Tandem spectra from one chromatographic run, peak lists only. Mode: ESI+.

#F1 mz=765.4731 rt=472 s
184.0520 (int. 999); 765.4713 (int. 671); 449.2613 (int. 343); 450.2656 (int. 119); 185.0567 (int. 57)

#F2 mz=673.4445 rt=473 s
673.4448 (int. 999); 671.4229 (int. 484); 355.2146 (int. 193); 339.1826 (int. 190); 341.1972 (int. 129); 670.4170 (int. 125); 353.1992 (int. 77); 340.1876 (int. 72); 355.1820 (int. 70); 655.4354 (int. 64); 356.2195 (int. 56); 354.2048 (int. 52); 528.5103 (int. 50); 656.4346 (int. 41); 356.1860 (int. 39); 262.2390 (int. 33); 546.5205 (int. 28); 179.0858 (int. 26); 548.5394 (int. 25); 643.4014 (int. 25); 547.5261 (int. 24); 342.2013 (int. 24)

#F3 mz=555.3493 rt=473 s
555.3489 (int. 999); 381.2919 (int. 136); 382.2957 (int. 29); 339.1888 (int. 22); 553.2524 (int. 11); 553.3460 (int. 10); 197.0200 (int. 9); 355.1786 (int. 9); 553.6233 (int. 9); 552.6232 (int. 9); 299.0520 (int. 8); 169.0774 (int. 8); 105.0385 (int. 8); 355.0588 (int. 8); 107.0535 (int. 7); 354.1675 (int. 7); 227.0067 (int. 7); 457.2961 (int. 6); 223.0523 (int. 6); 166.0742 (int. 6); 137.0344 (int. 6); 187.0943 (int. 6)

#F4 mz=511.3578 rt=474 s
511.3587 (int. 999); 283.2530 (int. 97); 104.0762 (int. 77); 509.3080 (int. 61); 105.0390 (int. 60); 509.5823 (int. 60); 251.1126 (int. 57); 98.9537 (int. 54); 124.9708 (int. 50); 145.0782 (int. 50); 509.4043 (int. 49); 325.2128 (int. 45); 109.0707 (int. 42); 509.3433 (int. 41); 508.5841 (int. 39); 183.0962 (int. 38); 199.0931 (int. 38); 184.0508 (int. 38); 193.0665 (int. 37); 100.0854 (int. 36); 111.0186 (int. 36); 421.2204 (int. 36)

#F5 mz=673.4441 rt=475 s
673.4439 (int. 999); 671.4271 (int. 449); 355.2170 (int. 233); 341.1984 (int. 192); 670.4151 (int. 174); 353.1999 (int. 87); 339.1847 (int. 85); 356.2174 (int. 57); 354.2023 (int. 53); 342.2028 (int. 50); 340.1877 (int. 50); 655.4348 (int. 43); 546.5220 (int. 40); 528.5114 (int. 31); 262.2379 (int. 26); 356.1896 (int. 25); 179.0852 (int. 23); 625.3916 (int. 20); 653.4182 (int. 19); 643.3970 (int. 19); 547.5239 (int. 17); 656.4346 (int. 15)

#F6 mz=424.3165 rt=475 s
424.3167 (int. 999); 360.3169 (int. 164); 164.0824 (int. 40); 137.0557 (int. 34); 409.2921 (int. 31); 361.3232 (int. 27); 169.0475 (int. 26); 192.1143 (int. 21); 173.0717 (int. 20); 150.0662 (int. 20); 410.2898 (int. 17); 107.0554 (int. 16); 136.0473 (int. 16); 304.2520 (int. 14); 123.0537 (int. 13); 135.0910 (int. 13); 95.0006 (int. 13); 149.1073 (int. 12); 181.0647 (int. 11); 206.1292 (int. 11); 234.1687 (int. 10); 82.9091 (int. 10)

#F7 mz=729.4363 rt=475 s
729.4351 (int. 999); 399.2077 (int. 714); 353.2005 (int. 214); 400.2107 (int. 173); 184.0521 (int. 83); 354.2036 (int. 58); 339.1852 (int. 39); 401.2155 (int. 25)

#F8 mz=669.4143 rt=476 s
669.4126 (int. 999); 355.2146 (int. 551); 353.1998 (int. 481); 341.1991 (int. 383); 339.1831 (int. 275); 546.5233 (int. 153); 354.2036 (int. 129); 655.4327 (int. 92); 262.2408 (int. 90); 356.2166 (int. 88); 528.5139 (int. 86); 340.1888 (int. 83); 667.4011 (int. 69); 147.9876 (int. 59); 342.2027 (int. 49); 529.5120 (int. 48); 530.5275 (int. 46); 356.1839 (int. 43); 666.5665 (int. 40); 547.5254 (int. 40); 337.1659 (int. 37); 653.4261 (int. 36)

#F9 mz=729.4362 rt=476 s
729.4358 (int. 999); 399.2073 (int. 888); 353.1999 (int. 280); 400.2107 (int. 173); 184.0525 (int. 166); 354.2036 (int. 70); 339.1834 (int. 53); 727.4207 (int. 49); 321.3038 (int. 33); 325.2619 (int. 32); 726.4114 (int. 30); 401.2132 (int. 29)

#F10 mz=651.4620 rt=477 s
367.1799 (int. 999); 523.5248 (int. 533); 368.1848 (int. 172); 301.2050 (int. 160); 299.1891 (int. 157); 339.1823 (int. 131); 524.5341 (int. 128); 255.1943 (int. 126); 213.1463 (int. 104); 147.0916 (int. 95); 522.5208 (int. 95); 283.1908 (int. 91); 161.1084 (int. 85); 123.0893 (int. 82); 201.1080 (int. 81); 185.1102 (int. 81); 175.0880 (int. 80); 133.0739 (int. 79); 119.0594 (int. 73); 121.0723 (int. 73); 183.0957 (int. 73); 107.0556 (int. 72)

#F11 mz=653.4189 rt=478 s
653.4194 (int. 999); 367.1797 (int. 613); 368.1837 (int. 125); 339.1833 (int. 105); 341.1984 (int. 79); 355.1800 (int. 66); 651.3997 (int. 48); 337.1680 (int. 37); 369.1917 (int. 34); 325.2024 (int. 31); 301.2016 (int. 30); 199.1276 (int. 29); 147.0939 (int. 28); 353.1974 (int. 27); 313.1743 (int. 24); 340.1898 (int. 24); 237.0585 (int. 24); 353.1711 (int. 23); 541.3689 (int. 23); 257.1740 (int. 23); 342.2013 (int. 22); 285.1732 (int. 21)

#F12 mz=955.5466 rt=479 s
955.5451 (int. 999); 541.3720 (int. 122); 679.3328 (int. 103); 542.3772 (int. 39); 437.1905 (int. 34); 680.3387 (int. 33); 793.4894 (int. 20); 953.5868 (int. 20); 653.4156 (int. 19); 671.4312 (int. 15); 555.3489 (int. 14); 517.2716 (int. 13); 625.4051 (int. 13); 641.4226 (int. 13); 438.1944 (int. 12); 184.0511 (int. 12); 640.4048 (int. 12); 371.1762 (int. 11); 643.4344 (int. 11); 367.1744 (int. 11); 339.1810 (int. 11); 425.2152 (int. 10)

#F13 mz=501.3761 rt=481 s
96.9970 (int. 999); 499.3559 (int. 867); 71.0488 (int. 813); 145.0251 (int. 695); 85.0672 (int. 598); 103.0081 (int. 587); 481.2528 (int. 462); 127.1203 (int. 446); 123.0527 (int. 425); 83.0518 (int. 344); 145.0751 (int. 344); 463.2353 (int. 331); 341.2271 (int. 307); 445.2364 (int. 294); 279.1572 (int. 283); 169.0844 (int. 273); 123.0860 (int. 270); 175.1258 (int. 270); 301.0923 (int. 270); 407.2103 (int. 260); 249.1355 (int. 257); 486.3264 (int. 246)

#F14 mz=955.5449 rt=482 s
955.5438 (int. 999); 653.3145 (int. 73); 541.3676 (int. 72); 542.3707 (int. 37); 654.3213 (int. 33); 705.3513 (int. 32); 641.4190 (int. 24); 623.4036 (int. 23); 440.3054 (int. 22); 437.1873 (int. 22); 355.1784 (int. 21); 625.4175 (int. 15); 706.3546 (int. 15); 953.5922 (int. 13); 639.4019 (int. 13); 793.4834 (int. 13); 184.0515 (int. 11); 624.4150 (int. 10); 642.4222 (int. 9); 307.2129 (int. 8); 439.2223 (int. 8); 373.1922 (int. 8)

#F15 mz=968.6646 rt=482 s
968.6638 (int. 999); 544.3616 (int. 605); 545.3651 (int. 220); 562.3707 (int. 218); 314.0886 (int. 100); 563.3770 (int. 87); 546.3670 (int. 57); 132.0747 (int. 57); 541.3741 (int. 56); 104.0761 (int. 56); 564.3817 (int. 23); 641.4222 (int. 19)

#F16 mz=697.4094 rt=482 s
353.1977 (int. 999); 367.1801 (int. 979); 697.4108 (int. 979); 368.1837 (int. 223); 354.2007 (int. 212); 339.1829 (int. 174); 653.4153 (int. 161); 695.3933 (int. 155); 341.1990 (int. 151); 355.1806 (int. 139); 639.4036 (int. 139); 381.1965 (int. 135); 397.1942 (int. 119); 541.3687 (int. 114); 654.4279 (int. 106); 131.0583 (int. 97); 694.5076 (int. 82); 641.4191 (int. 78); 410.2206 (int. 77); 133.0718 (int. 73); 95.0531 (int. 67); 145.0779 (int. 66)

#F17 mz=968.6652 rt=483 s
968.6646 (int. 999); 544.3621 (int. 649); 562.3738 (int. 244); 545.3641 (int. 227); 104.0766 (int. 84); 563.3746 (int. 77); 541.3701 (int. 74); 314.0893 (int. 68); 546.3704 (int. 51); 132.0739 (int. 45); 653.4139 (int. 26); 542.3737 (int. 22); 625.4232 (int. 20)

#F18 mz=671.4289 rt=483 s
671.4298 (int. 999); 355.2150 (int. 225); 669.4130 (int. 196); 546.5225 (int. 131); 353.1994 (int. 120); 528.5104 (int. 114); 653.4167 (int. 89); 341.1988 (int. 85); 339.1830 (int. 65); 262.2379 (int. 64); 655.4343 (int. 62); 547.5242 (int. 58); 529.5168 (int. 56); 356.2188 (int. 51); 530.5276 (int. 37); 548.5351 (int. 36); 654.4254 (int. 33); 308.2831 (int. 30); 354.2077 (int. 30); 656.4360 (int. 29); 342.2073 (int. 27); 668.4003 (int. 23)

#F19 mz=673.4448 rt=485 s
673.4448 (int. 999); 671.4293 (int. 289); 355.2148 (int. 156); 341.1985 (int. 115); 655.4342 (int. 75); 546.5226 (int. 50); 262.2380 (int. 44); 528.5111 (int. 44); 656.4360 (int. 42); 356.2184 (int. 39); 342.2055 (int. 29); 670.4179 (int. 28); 529.5167 (int. 26); 547.5267 (int. 23); 653.4173 (int. 16); 308.2850 (int. 14); 353.2010 (int. 13); 548.5377 (int. 13); 611.4396 (int. 12); 530.5264 (int. 12); 339.1825 (int. 11); 354.2033 (int. 11)

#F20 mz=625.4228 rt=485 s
622.0289 (int. 999); 625.4223 (int. 564); 339.1827 (int. 416); 623.0314 (int. 239); 623.4065 (int. 227); 540.0044 (int. 133); 340.1866 (int. 98); 477.9848 (int. 58); 338.1762 (int. 58); 607.4101 (int. 52); 558.0120 (int. 36); 393.9641 (int. 32)

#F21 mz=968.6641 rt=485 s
968.6641 (int. 999); 544.3615 (int. 635); 562.3741 (int. 241); 545.3665 (int. 227); 314.0898 (int. 97); 563.3780 (int. 81); 104.0761 (int. 52); 546.3715 (int. 43); 132.0751 (int. 35); 625.4174 (int. 28); 623.4026 (int. 21)

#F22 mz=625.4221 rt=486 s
622.0287 (int. 999); 339.1836 (int. 720); 625.4221 (int. 433); 623.4073 (int. 392); 623.0315 (int. 231); 340.1872 (int. 152); 540.0037 (int. 138); 477.9850 (int. 47); 558.0155 (int. 43); 475.9901 (int. 34); 607.4103 (int. 32); 455.9816 (int. 31)

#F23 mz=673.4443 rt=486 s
673.4434 (int. 999); 671.4283 (int. 726); 546.5234 (int. 202); 355.2136 (int. 197); 528.5116 (int. 167); 262.2378 (int. 126); 341.1990 (int. 121); 670.4174 (int. 101); 353.1988 (int. 83); 547.5258 (int. 81); 529.5150 (int. 60); 548.5336 (int. 60); 308.2863 (int. 59); 397.1904 (int. 58); 355.1805 (int. 56); 339.1828 (int. 55); 655.4322 (int. 53); 342.2035 (int. 44); 340.1858 (int. 37); 530.5242 (int. 35); 354.2039 (int. 34); 356.2202 (int. 32)

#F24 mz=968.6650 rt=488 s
968.6642 (int. 999); 544.3610 (int. 711); 562.3732 (int. 238); 545.3660 (int. 234); 314.0884 (int. 109); 104.0760 (int. 87); 563.3754 (int. 65); 132.0755 (int. 43); 546.3691 (int. 43)

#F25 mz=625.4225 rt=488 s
622.0290 (int. 999); 625.4230 (int. 255); 623.0320 (int. 224); 339.1830 (int. 197); 540.0053 (int. 138); 623.4089 (int. 94); 340.1892 (int. 73); 477.9847 (int. 51); 558.0129 (int. 47)

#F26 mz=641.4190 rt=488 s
641.4176 (int. 999); 355.1789 (int. 683); 639.4039 (int. 162); 356.1835 (int. 143); 520.5060 (int. 127); 502.4956 (int. 116); 518.4882 (int. 115); 500.4807 (int. 108); 353.1628 (int. 89); 264.2534 (int. 78); 339.1836 (int. 72); 280.2502 (int. 50); 638.4098 (int. 47); 262.2381 (int. 39); 625.4238 (int. 34); 357.1903 (int. 34); 341.1977 (int. 33); 501.4833 (int. 30); 639.1792 (int. 30); 519.4935 (int. 29); 325.2025 (int. 29); 534.1733 (int. 27)

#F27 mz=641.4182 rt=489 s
641.4174 (int. 999); 355.1795 (int. 692); 356.1835 (int. 167); 639.4017 (int. 67); 264.2544 (int. 57); 518.4883 (int. 53); 500.4797 (int. 52); 520.5049 (int. 50); 502.4949 (int. 47); 325.2022 (int. 40); 339.1822 (int. 39); 262.2371 (int. 32); 280.2528 (int. 28); 357.1874 (int. 27); 341.1985 (int. 25); 353.1633 (int. 21)

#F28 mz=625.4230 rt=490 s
622.0291 (int. 999); 625.4223 (int. 306); 623.0320 (int. 208); 339.1838 (int. 174); 540.0045 (int. 132); 623.4061 (int. 81); 338.1752 (int. 70); 340.1874 (int. 55); 477.9844 (int. 52); 558.0160 (int. 43); 393.9610 (int. 36); 475.9878 (int. 30)

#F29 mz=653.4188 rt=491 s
367.1797 (int. 999); 653.4182 (int. 319); 368.1832 (int. 235); 301.2038 (int. 31)

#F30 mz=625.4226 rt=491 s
622.0286 (int. 999); 625.4218 (int. 295); 623.0324 (int. 238); 339.1825 (int. 149); 540.0043 (int. 122); 623.4052 (int. 88); 477.9839 (int. 45); 558.0132 (int. 39); 340.1870 (int. 37)

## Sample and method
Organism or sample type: Sarcophyton glaucum
Instrument: maXis
Extract: dichloromethane-methanol (1:1)
Method: C18 reverse phase, ESI positive, maXis
Latitude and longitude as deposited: 7.18 N, 134.36 E
Genotype: clade F
Material: soft coral tissue, dried
Project: Sarcophyton coral samples from Palau
Tags: coral
MassIVE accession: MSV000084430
